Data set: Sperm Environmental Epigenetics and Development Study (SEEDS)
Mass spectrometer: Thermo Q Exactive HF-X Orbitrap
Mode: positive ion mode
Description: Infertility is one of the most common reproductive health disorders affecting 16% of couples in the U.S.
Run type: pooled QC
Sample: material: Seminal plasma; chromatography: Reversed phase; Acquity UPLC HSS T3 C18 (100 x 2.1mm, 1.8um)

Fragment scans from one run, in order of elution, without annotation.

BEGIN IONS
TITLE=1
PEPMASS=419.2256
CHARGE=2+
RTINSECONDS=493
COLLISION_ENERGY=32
86.0965 100
87.1000 4
132.1021 10
143.1176 6
171.1127 11
297.1317 3
324.1297 3
339.6812 6
352.1216 2
370.1314 3
419.2263 6
452.1845 4
498.1919 7
565.2681 5
593.2654 8
611.2761 6
667.3376 9
668.3290 3
678.3514 3
706.3501 4
724.3603 24
725.3637 6
END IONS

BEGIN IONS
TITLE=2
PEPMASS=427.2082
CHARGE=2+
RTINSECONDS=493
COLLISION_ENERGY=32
86.0965 31
212.0870 3
218.0878 5
227.0920 16
227.5887 4
241.0906 4
282.6078 3
291.1213 21
291.6173 11
305.1192 20
305.6136 11
314.1242 33
314.6271 6
347.6632 17
348.1626 6
353.1480 4
361.6609 7
362.1557 6
370.6661 55
371.1673 13
418.6957 5
427.2085 100
END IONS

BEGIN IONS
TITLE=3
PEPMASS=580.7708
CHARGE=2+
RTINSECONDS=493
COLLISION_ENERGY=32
86.0961 7
110.0721 6
120.0812 100
121.0845 6
249.1237 13
255.1083 6
267.1337 26
320.6417 8
369.1678 15
391.1618 8
411.7162 15
412.2129 6
526.2400 10
549.7689 10
612.2856 9
623.2529 6
640.2803 50
641.2789 13
684.2693 13
822.4218 12
850.4190 33
851.4167 11
END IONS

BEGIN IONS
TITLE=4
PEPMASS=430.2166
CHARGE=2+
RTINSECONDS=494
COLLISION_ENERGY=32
86.0964 35
284.1270 3
294.1046 3
298.1226 2
308.1031 2
316.6156 2
350.6461 3
354.6650 5
364.1554 3
373.1621 4
373.6772 7
407.1898 2
411.2048 4
421.1871 5
430.2164 100
437.2088 4
483.2204 2
565.2595 3
611.2763 6
724.3627 6
837.4454 16
838.4523 6
END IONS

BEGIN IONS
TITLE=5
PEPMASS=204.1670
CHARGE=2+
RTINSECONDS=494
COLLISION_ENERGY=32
84.0448 23
84.9595 23
85.0288 15
112.1127 34
113.1159 45
125.9615 18
126.0548 78
129.1395 43
130.1425 82
134.0630 13
138.0564 20
140.9591 11
143.9728 40
144.0651 16
158.1195 28
172.9872 19
175.9634 45
181.1668 23
187.0047 13
187.9783 21
189.9783 41
190.9969 100
END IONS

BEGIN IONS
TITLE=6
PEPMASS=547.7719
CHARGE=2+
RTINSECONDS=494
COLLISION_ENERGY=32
84.0446 26
84.0807 15
86.0967 34
89.0595 13
101.0710 16
110.0706 50
119.0492 15
128.0657 13
129.1020 21
133.0620 46
133.0827 14
136.0758 100
165.0546 17
166.0586 20
182.0817 45
296.1184 16
413.1836 20
431.1902 13
530.2710 18
547.7679 13
784.3665 12
907.2277 12
END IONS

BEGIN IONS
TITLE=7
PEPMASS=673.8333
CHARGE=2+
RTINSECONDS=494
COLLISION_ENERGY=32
101.0713 23
110.0717 100
120.0815 32
129.1026 56
130.0505 21
136.0759 60
147.0763 25
185.1638 16
209.0913 13
226.1207 17
227.0655 16
243.1412 21
302.8101 16
356.1075 38
389.2085 18
441.1989 33
469.1931 73
503.2471 16
582.2761 49
666.3293 59
681.3523 14
984.5052 14
END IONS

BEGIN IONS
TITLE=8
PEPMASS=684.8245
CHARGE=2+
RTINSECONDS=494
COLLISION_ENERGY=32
101.0716 47
110.0716 46
129.0667 28
171.1121 28
198.0877 32
216.0972 38
240.0984 35
242.1519 31
257.1253 31
312.1289 35
353.1839 36
571.2803 42
573.3495 29
613.3394 62
639.3406 36
640.2837 29
641.3385 100
649.3373 57
656.3751 43
666.3590 92
667.3470 72
1345.4010 27
END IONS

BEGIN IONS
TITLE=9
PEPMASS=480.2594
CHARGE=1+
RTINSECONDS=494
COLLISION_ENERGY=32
84.0446 4
84.0814 4
86.0962 11
95.0863 3
110.0710 9
154.0494 4
156.0751 5
200.0585 4
237.0431 4
237.0981 5
364.1781 10
462.2538 7
480.2632 100
END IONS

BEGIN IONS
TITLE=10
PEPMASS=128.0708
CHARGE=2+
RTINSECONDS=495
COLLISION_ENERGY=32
51.9403 4
55.0548 4
57.0449 9
70.0655 3
82.0653 60
84.0446 4
84.0818 3
86.0604 6
95.0092 3
96.9381 7
97.0052 4
100.0759 20
110.0600 4
112.1129 2
113.0189 20
114.0235 2
114.9488 6
115.0147 100
128.0714 57
132.9583 5
133.0252 10
END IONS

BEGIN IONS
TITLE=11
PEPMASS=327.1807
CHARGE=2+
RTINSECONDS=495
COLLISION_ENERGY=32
95.0493 4
98.9846 3
107.0496 11
110.0719 11
119.0492 16
123.0440 30
147.0436 19
160.0879 4
165.0549 21
222.1592 3
272.1718 5
281.1756 32
281.6770 10
295.1726 4
304.0987 3
304.1785 95
304.6799 27
316.2280 5
327.1820 100
334.2380 25
348.2527 4
443.3082 7
END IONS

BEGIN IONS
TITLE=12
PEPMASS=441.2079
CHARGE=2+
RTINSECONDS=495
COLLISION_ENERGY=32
84.0814 5
86.0957 4
110.0716 5
216.3476 3
302.8201 4
417.1993 6
426.1998 11
426.7019 6
432.1978 5
441.2035 100
829.3962 10
859.4168 8
END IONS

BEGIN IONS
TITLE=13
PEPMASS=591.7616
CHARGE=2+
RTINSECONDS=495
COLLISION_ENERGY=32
84.0449 4
84.0806 3
86.0967 8
110.0712 12
120.0816 8
129.1023 3
136.0760 4
201.1233 2
237.1253 2
392.1127 4
496.2348 2
499.7285 3
519.2418 6
519.7416 3
538.7638 3
539.2577 3
548.2424 3
561.2499 4
569.7676 100
570.2676 54
570.7703 2
645.2127 2
END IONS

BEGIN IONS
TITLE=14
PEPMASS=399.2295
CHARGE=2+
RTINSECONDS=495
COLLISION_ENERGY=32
56.9486 8
73.8864 6
84.0446 16
86.0966 100
110.0720 11
132.1021 13
201.1221 9
259.0001 7
302.7858 12
END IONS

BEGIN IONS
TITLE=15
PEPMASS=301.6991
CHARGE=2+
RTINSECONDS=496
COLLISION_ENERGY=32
83.0603 4
84.0806 4
110.0714 51
137.0964 4
154.1226 27
156.0777 5
163.1119 6
172.1328 15
180.1388 15
198.1500 16
215.1402 11
223.1444 100
223.1944 5
224.1467 11
241.1549 60
242.1585 8
278.6919 4
301.6986 65
336.2496 4
419.3229 6
420.3134 14
465.3352 16
END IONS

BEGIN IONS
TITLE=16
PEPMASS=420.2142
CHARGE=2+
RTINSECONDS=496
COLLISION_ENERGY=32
70.0653 20
86.0965 100
87.1003 12
132.1017 9
143.1197 6
171.1134 6
172.1174 3
197.3174 3
315.1942 4
333.2065 4
340.1788 4
354.6628 3
499.1976 5
593.2771 4
594.2635 6
612.2800 5
668.3276 7
679.3582 4
707.3467 6
724.3458 6
725.3689 21
726.3727 3
END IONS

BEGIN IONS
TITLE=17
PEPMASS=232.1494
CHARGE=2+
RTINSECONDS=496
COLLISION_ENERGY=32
84.0446 17
84.9606 17
85.0286 39
120.0805 24
121.0845 38
143.0699 51
143.1073 12
152.0958 20
173.0505 25
174.1292 26
183.9131 100
187.0970 21
189.0173 16
199.9451 22
201.0444 36
201.9249 27
209.1494 15
213.9593 17
215.5693 13
217.9559 43
219.0298 31
223.1485 13
END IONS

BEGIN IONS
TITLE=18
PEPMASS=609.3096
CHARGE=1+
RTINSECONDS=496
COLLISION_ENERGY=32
70.0655 1
72.0808 1
84.0446 1
84.0812 1
86.0964 2
110.0713 2
120.0817 1
129.1032 1
136.0762 1
609.3096 100
END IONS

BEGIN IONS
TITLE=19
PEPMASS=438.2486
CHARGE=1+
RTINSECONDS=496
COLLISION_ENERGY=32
70.0287 10
81.0698 10
88.0393 7
93.0696 7
95.0853 7
105.0703 7
112.0396 31
116.0344 93
119.0856 11
121.1016 5
131.0858 7
132.0657 7
133.1020 8
145.1026 7
158.0450 100
159.1174 9
185.1323 7
225.1627 7
261.1834 9
393.2826 31
402.2281 10
420.2386 40
END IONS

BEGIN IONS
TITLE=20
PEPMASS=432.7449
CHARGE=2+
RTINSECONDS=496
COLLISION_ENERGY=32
84.0444 12
84.0808 23
86.0964 29
87.0553 13
101.0716 24
120.0810 38
129.1023 50
133.0610 35
136.0757 32
162.0915 12
197.1290 11
207.1128 100
217.0820 14
235.1081 15
240.1354 16
245.0803 23
260.1961 16
358.1603 18
388.2449 11
389.2355 11
471.2401 11
630.3769 16
END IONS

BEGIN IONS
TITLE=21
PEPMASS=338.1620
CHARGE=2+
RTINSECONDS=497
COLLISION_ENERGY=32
51.3927 1
131.1209 2
218.8721 2
323.9239 2
338.1617 100
653.3358 28
654.3318 6
END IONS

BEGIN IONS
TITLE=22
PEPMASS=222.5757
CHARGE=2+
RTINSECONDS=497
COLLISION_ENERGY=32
84.0444 13
128.0363 3
172.0283 2
206.5620 2
207.0316 6
209.0121 3
215.5677 4
225.0429 100
227.0219 10
END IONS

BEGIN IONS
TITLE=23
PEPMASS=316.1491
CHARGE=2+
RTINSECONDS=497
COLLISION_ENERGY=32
67.6952 2
67.7046 1
298.1896 1
316.1483 100
609.3097 58
610.3121 16
END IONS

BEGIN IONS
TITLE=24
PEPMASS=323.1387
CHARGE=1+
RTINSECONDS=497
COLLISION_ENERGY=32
72.9379 3
84.9373 3
131.0842 3
190.8747 9
191.8777 3
194.1168 4
199.1105 3
202.8739 3
206.8706 4
208.8824 16
218.8696 14
220.1332 3
220.8878 5
229.1231 3
248.8800 3
258.8663 3
263.1364 100
263.1995 4
269.1561 4
276.8739 5
280.1613 4
308.9408 12
END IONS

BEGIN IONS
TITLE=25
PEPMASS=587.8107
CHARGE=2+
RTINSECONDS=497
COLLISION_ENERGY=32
83.0490 8
84.0442 7
84.0807 12
86.0965 7
87.0442 35
89.0598 100
99.0442 34
110.0707 19
111.0439 23
120.0806 13
125.0601 12
129.1029 12
131.0699 11
133.0860 90
155.0701 34
173.0812 12
175.0970 7
177.1125 25
199.0966 7
231.1128 7
305.1624 10
587.8080 55
END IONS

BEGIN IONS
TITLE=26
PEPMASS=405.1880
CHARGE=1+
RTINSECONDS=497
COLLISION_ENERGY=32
120.0801 1
260.1046 2
277.1052 5
334.2362 1
405.1892 100
END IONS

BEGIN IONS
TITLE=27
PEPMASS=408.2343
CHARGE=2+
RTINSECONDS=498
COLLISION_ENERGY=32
68.5687 16
86.0966 100
128.0341 43
132.1034 27
166.0883 15
344.2159 16
390.2260 61
END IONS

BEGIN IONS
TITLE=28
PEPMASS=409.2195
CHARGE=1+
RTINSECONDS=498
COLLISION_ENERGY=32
86.0963 1
391.2091 3
409.2199 100
END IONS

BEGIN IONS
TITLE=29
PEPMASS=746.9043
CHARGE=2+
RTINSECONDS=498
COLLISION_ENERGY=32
110.0713 5
116.0709 5
120.0812 7
129.1024 27
130.0506 4
147.0773 4
186.1232 7
197.1292 3
207.1129 23
214.1564 3
234.1087 6
235.1059 5
240.1355 4
363.1660 8
419.2271 5
548.2720 4
610.3132 7
673.8763 3
737.8939 3
738.3996 3
746.9067 100
945.5516 3
END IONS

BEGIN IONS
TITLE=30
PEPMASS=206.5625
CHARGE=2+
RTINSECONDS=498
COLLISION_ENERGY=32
83.9299 12
84.9385 7
84.9597 11
102.9489 7
116.0531 12
119.9511 6
127.9561 46
128.9567 6
141.9352 14
144.9588 11
145.9666 72
146.9680 11
146.9961 6
159.9462 37
163.9769 32
165.0073 6
173.9612 11
174.9911 6
177.9565 91
178.9579 12
191.9717 100
192.9688 15
END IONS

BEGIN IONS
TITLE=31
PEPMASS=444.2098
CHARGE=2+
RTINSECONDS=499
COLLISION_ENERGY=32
88.0393 5
129.1017 5
155.0425 5
172.0287 14
181.0598 7
190.0387 6
217.0820 18
245.0795 10
269.0621 5
285.0914 9
297.0531 5
301.0844 8
303.1015 11
318.1067 5
319.0959 7
329.0802 39
347.0917 27
412.1177 99
416.1345 7
430.1278 100
530.2582 6
643.3464 10
END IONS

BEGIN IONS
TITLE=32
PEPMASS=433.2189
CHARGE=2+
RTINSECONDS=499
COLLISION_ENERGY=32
62.2556 19
62.4820 18
72.0812 26
73.5359 19
84.0801 19
86.0964 35
87.0547 28
118.4637 20
133.0603 100
136.0754 83
217.0800 31
245.0766 68
296.1151 27
358.1636 41
635.4515 24
END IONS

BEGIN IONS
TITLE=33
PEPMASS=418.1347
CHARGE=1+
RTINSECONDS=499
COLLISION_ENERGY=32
70.0652 2
84.0435 2
84.0799 1
91.0541 1
160.0343 58
160.0646 3
293.0873 2
303.0685 2
307.0997 1
321.0843 4
390.1401 3
416.1399 1
418.1347 100
END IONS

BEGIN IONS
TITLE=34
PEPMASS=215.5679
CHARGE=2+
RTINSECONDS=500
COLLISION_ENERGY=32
55.9344 23
72.9370 22
84.0445 100
84.0803 39
84.9597 55
99.0802 82
128.0369 27
129.1402 22
154.1232 85
168.9258 73
172.1333 46
182.9026 69
182.9413 73
184.9122 31
186.9354 32
187.0293 36
187.0646 23
188.0254 35
197.1305 23
200.9519 74
201.0450 23
329.0812 22
END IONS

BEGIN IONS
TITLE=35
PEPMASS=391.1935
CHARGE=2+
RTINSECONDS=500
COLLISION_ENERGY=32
59.3192 2
71.0855 4
105.3810 2
114.1553 3
149.0238 35
167.0347 6
391.1960 100
759.4070 13
END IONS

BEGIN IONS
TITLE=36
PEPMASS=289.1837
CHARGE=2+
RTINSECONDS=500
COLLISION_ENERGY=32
84.0808 13
117.0698 8
129.0698 7
131.0864 18
143.0854 8
145.1016 12
157.1012 7
169.1014 14
171.1170 23
183.1166 7
185.1304 11
195.1158 6
211.1483 16
213.1288 10
225.1644 9
229.1611 13
231.1386 40
243.1766 15
253.1591 15
266.1816 14
271.1689 53
289.1808 100
END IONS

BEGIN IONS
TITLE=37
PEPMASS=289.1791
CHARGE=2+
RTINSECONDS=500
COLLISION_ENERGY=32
84.0808 8
117.0694 11
129.0706 8
131.0852 18
143.0859 11
145.1017 12
157.1006 7
169.1012 17
171.1163 24
183.1169 7
185.1330 11
195.1173 7
211.1483 17
213.1269 13
225.1647 9
229.1605 12
231.1378 42
243.1770 17
253.1586 16
266.1808 11
271.1693 56
289.1813 100
END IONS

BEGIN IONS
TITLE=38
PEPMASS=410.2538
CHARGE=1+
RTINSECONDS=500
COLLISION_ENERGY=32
119.0861 2
214.8457 3
234.1537 4
280.1529 4
294.1730 3
346.2360 3
378.2646 9
392.2378 11
410.2489 100
END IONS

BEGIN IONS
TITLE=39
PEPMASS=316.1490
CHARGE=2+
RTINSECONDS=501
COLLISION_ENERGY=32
60.8983 15
73.1206 14
82.2829 15
170.4523 17
284.6599 18
298.1831 29
302.0588 28
343.5345 18
609.3083 100
610.3044 21
END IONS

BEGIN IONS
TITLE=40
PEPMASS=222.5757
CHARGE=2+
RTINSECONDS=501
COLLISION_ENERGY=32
84.0444 18
119.0317 2
128.0358 4
172.0275 4
190.0389 2
206.5620 4
207.0317 8
209.0107 3
215.5679 7
225.0430 100
227.0218 9
329.0811 2
END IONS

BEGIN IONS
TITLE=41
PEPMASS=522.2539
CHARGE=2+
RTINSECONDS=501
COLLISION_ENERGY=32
113.0704 11
152.0713 11
157.0611 14
183.1137 13
201.1234 20
211.1066 13
212.1400 35
229.1182 17
239.1028 22
239.1518 11
240.1356 25
251.1394 12
256.1286 58
284.1236 32
416.1750 12
433.2035 14
470.2232 11
532.2720 53
661.3151 77
662.3187 19
760.3833 100
761.3873 26
END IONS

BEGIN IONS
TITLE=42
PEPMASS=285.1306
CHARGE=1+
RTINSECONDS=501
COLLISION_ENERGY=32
84.9597 1
85.0287 2
285.1306 100
END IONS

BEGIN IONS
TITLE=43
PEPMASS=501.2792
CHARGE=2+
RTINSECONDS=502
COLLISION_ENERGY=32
72.0809 100
84.0445 9
86.0965 36
90.0546 7
101.0701 9
102.0550 12
110.0708 8
185.1625 8
189.1234 10
201.1263 5
212.1392 12
213.1577 8
231.0961 6
373.1889 7
387.1769 8
483.2255 8
532.2847 6
572.3052 6
760.3714 6
761.3970 12
795.4045 6
813.4433 10
END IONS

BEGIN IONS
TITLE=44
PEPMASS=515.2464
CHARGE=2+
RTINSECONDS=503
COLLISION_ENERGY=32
72.0809 100
88.0391 10
152.0706 11
157.0615 12
187.1080 16
212.1400 24
239.1030 19
239.1517 13
240.1351 16
251.1395 11
256.1285 50
284.1234 29
398.1978 12
399.1993 18
416.1804 10
463.2179 14
532.2728 70
533.2698 13
647.2994 58
648.3016 15
746.3670 62
747.3687 17
END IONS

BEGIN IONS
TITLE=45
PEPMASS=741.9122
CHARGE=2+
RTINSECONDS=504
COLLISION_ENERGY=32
129.0659 2
129.1023 41
130.0497 6
147.0766 10
186.1239 5
195.1136 3
197.1284 5
216.0978 5
240.1342 11
260.1597 5
577.3359 5
595.3442 8
654.8805 3
660.3661 4
668.8809 2
694.4114 5
733.4055 2
741.9149 100
789.4075 4
823.4662 3
888.4771 4
1001.5530 2
END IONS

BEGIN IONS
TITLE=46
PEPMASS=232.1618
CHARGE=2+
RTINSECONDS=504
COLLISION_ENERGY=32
84.0439 21
84.0809 35
85.0280 22
120.0806 22
121.0844 26
143.0687 32
173.0494 16
174.1222 19
183.9128 60
186.0913 19
193.1288 21
199.9436 20
201.0433 23
201.9229 18
205.0133 16
214.1512 100
214.6540 20
217.9539 23
219.0276 22
223.1560 35
232.1593 37
403.2968 16
END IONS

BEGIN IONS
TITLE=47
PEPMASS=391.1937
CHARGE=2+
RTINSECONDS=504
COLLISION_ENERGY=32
60.7718 1
70.2183 1
71.0855 1
89.0596 1
93.6371 1
149.0241 12
167.0344 1
214.8801 1
329.2078 3
373.1953 1
391.1983 100
759.3973 8
760.3977 2
END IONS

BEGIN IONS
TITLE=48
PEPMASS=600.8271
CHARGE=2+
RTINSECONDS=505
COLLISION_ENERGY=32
84.0443 20
84.0809 27
86.0965 88
110.0718 55
129.1024 66
130.0499 13
133.0615 10
147.0768 15
185.1661 18
186.1243 15
201.1238 67
202.1259 12
213.1600 10
229.1176 27
234.1098 12
241.1557 19
269.1499 20
578.8324 100
579.3314 55
679.3058 15
735.8481 12
785.3780 13
END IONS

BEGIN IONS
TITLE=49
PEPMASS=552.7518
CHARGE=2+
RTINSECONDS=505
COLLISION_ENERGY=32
84.0444 37
84.0811 32
86.0961 59
110.0717 59
129.1022 29
159.0930 25
188.0721 100
201.1241 40
205.0977 45
228.0969 29
244.0915 25
251.1145 25
474.2741 27
507.2383 39
521.7473 54
522.2381 55
534.3129 59
535.3216 27
603.3233 62
732.3555 42
833.4109 49
856.4003 27
END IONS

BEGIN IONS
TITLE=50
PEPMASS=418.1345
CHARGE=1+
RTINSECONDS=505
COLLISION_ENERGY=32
70.0658 2
84.0439 2
110.0710 3
129.0671 2
160.0345 55
164.8772 2
293.0849 2
321.0824 4
418.1331 100
END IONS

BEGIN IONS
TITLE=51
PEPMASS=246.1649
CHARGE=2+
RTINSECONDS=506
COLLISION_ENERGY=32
70.0655 12
114.1030 12
165.9021 7
167.9173 8
168.9264 11
183.9123 100
185.9291 14
199.9437 39
201.9231 21
203.9378 15
207.1355 9
208.1392 14
213.9597 36
214.1585 11
215.1648 14
217.9540 54
223.1628 14
228.1533 25
231.9694 23
237.1600 68
237.6614 18
246.1682 7
END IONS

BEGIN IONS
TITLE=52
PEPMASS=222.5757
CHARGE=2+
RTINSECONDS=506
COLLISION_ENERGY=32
84.0445 8
207.0323 8
209.0122 3
215.5679 3
225.0430 100
227.0217 9
END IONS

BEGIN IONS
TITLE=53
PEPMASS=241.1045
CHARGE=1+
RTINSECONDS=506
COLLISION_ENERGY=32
84.9599 3
105.0330 6
177.0892 14
179.1034 4
183.9119 26
195.1008 8
201.9220 6
209.1151 32
211.0290 3
223.0923 3
223.1526 2
227.0222 9
227.9386 8
229.0022 13
241.1028 100
END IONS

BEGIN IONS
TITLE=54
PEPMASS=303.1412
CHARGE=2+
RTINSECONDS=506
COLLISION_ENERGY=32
57.1462 4
64.8068 5
229.0743 5
242.9285 7
257.1937 23
270.9141 8
274.8525 6
280.1970 38
280.6977 11
288.9290 14
289.0485 6
525.2881 29
583.2938 100
584.3087 24
END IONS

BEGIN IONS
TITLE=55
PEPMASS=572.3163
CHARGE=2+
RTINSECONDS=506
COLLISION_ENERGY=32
84.0448 8
86.0963 31
87.0557 10
101.0712 8
110.0721 11
133.0610 100
133.0835 6
136.0764 5
185.1661 14
213.0870 5
213.1612 9
215.1039 8
215.8196 5
231.0981 10
232.1301 32
242.1504 6
259.0906 5
360.1378 7
572.3237 100
700.3473 7
813.4325 12
912.4699 5
END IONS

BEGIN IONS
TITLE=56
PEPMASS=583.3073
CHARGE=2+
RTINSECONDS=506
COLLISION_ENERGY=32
83.0604 6
84.0445 14
86.0965 62
93.0452 6
101.0712 8
110.0714 100
185.1648 10
195.0878 8
196.0956 23
201.1241 10
210.0928 14
238.6045 8
267.1127 12
269.1629 7
309.6599 6
381.1715 22
381.6718 5
392.1647 5
423.7105 5
437.7100 9
487.2469 9
525.2890 34
END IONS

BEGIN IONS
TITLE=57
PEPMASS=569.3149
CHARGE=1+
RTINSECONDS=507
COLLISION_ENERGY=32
568.8930 1
569.3147 100
569.6464 1
569.7315 1
END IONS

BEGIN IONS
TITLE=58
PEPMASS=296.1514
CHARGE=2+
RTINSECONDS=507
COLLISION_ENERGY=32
63.2527 3
84.0442 4
130.0505 4
281.0518 2
296.1519 100
299.0615 11
417.3132 3
569.3146 85
570.3172 18
END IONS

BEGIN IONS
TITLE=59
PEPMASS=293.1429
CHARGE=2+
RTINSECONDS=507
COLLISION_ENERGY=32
64.8743 1
73.2818 1
100.9405 1
106.4345 1
161.0633 1
167.5301 1
174.0715 1
183.0790 1
189.0441 3
196.0903 3
205.0921 1
215.9248 1
218.0975 1
233.0704 3
249.1177 2
271.1302 9
271.6320 1
277.0919 2
293.1437 100
302.7802 1
321.1254 1
END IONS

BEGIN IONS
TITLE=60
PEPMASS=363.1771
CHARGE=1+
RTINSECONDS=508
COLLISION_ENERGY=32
86.0957 2
301.1797 2
330.3684 1
345.1693 8
363.1776 100
END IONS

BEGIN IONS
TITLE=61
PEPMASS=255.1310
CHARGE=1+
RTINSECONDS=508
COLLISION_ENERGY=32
84.9595 9
100.9346 9
155.0877 8
195.0990 100
197.1320 11
209.0127 10
223.0634 19
225.0429 24
227.0235 24
237.1629 28
240.9384 19
241.0362 24
241.0832 12
END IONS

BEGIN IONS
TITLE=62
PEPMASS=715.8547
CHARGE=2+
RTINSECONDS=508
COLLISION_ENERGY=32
101.0711 19
102.0546 19
110.0717 100
120.0813 19
129.1021 51
136.0758 76
147.0754 16
155.1177 16
185.1642 14
209.0909 13
221.1042 14
383.2312 14
694.3447 23
704.8637 23
705.1140 24
705.3699 28
743.8884 21
744.3907 13
794.4127 20
800.4156 28
800.9390 23
975.4885 18
END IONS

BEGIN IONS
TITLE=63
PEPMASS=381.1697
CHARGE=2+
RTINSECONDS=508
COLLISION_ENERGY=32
86.0965 31
110.0715 67
195.0878 12
196.0955 56
196.5967 8
210.0926 29
210.5950 5
224.6074 11
225.1032 4
238.6041 26
239.1044 4
246.0979 4
264.1100 3
267.1142 41
267.6147 7
282.1213 6
309.6598 20
310.1599 5
323.6564 11
381.1729 100
419.1693 3
533.2160 6
END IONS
